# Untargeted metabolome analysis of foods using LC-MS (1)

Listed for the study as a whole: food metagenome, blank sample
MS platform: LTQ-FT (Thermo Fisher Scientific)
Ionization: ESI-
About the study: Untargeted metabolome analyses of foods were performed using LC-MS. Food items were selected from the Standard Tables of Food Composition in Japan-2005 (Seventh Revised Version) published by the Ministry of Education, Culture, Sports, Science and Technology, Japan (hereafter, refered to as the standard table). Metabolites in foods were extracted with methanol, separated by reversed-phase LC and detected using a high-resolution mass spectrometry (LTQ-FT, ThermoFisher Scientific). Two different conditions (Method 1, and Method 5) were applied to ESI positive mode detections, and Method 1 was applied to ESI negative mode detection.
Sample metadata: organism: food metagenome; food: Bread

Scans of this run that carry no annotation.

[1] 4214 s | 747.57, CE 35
687.57 13
688.63 100

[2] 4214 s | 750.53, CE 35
690.49 32
691.45 100

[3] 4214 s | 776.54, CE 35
687.79 1
688.54 1
716.43 100
717.32 1

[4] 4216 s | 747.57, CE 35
687.58 100

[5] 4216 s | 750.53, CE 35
227.17 1
255.15 1
689.58 46
690.47 100

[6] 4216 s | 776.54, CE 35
281.19 2
689.67 2
716.51 100

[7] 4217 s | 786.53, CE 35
279.29 2
280.52 2
281.33 2
283.31 7
284.43 1
415.19 4
416.26 2
417.34 8
418.61 3
419.39 15
420.43 5
435.38 1
437.38 4
438.26 2
699.46 100
700.48 76

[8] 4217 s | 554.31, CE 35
423.33 1
494.29 100
495.20 1
516.19 3
518.13 2

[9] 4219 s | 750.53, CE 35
227.26 2
687.63 1
689.81 78
690.53 100

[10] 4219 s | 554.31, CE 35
494.33 100
516.06 1
517.95 3

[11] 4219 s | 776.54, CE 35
227.38 1
256.40 1
421.34 2
553.39 1
673.68 1
687.58 11
689.47 1
716.59 34
717.53 100
727.17 1
759.46 2

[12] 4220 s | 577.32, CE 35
178.82 2
245.75 1
253.12 7
254.04 1
295.15 5
305.11 2
313.00 1
349.23 1
407.77 1
432.52 2
457.04 2
493.42 2
501.27 2
520.20 3
525.30 1
530.27 8
531.31 100
532.08 1
541.11 5
558.96 4
559.72 2
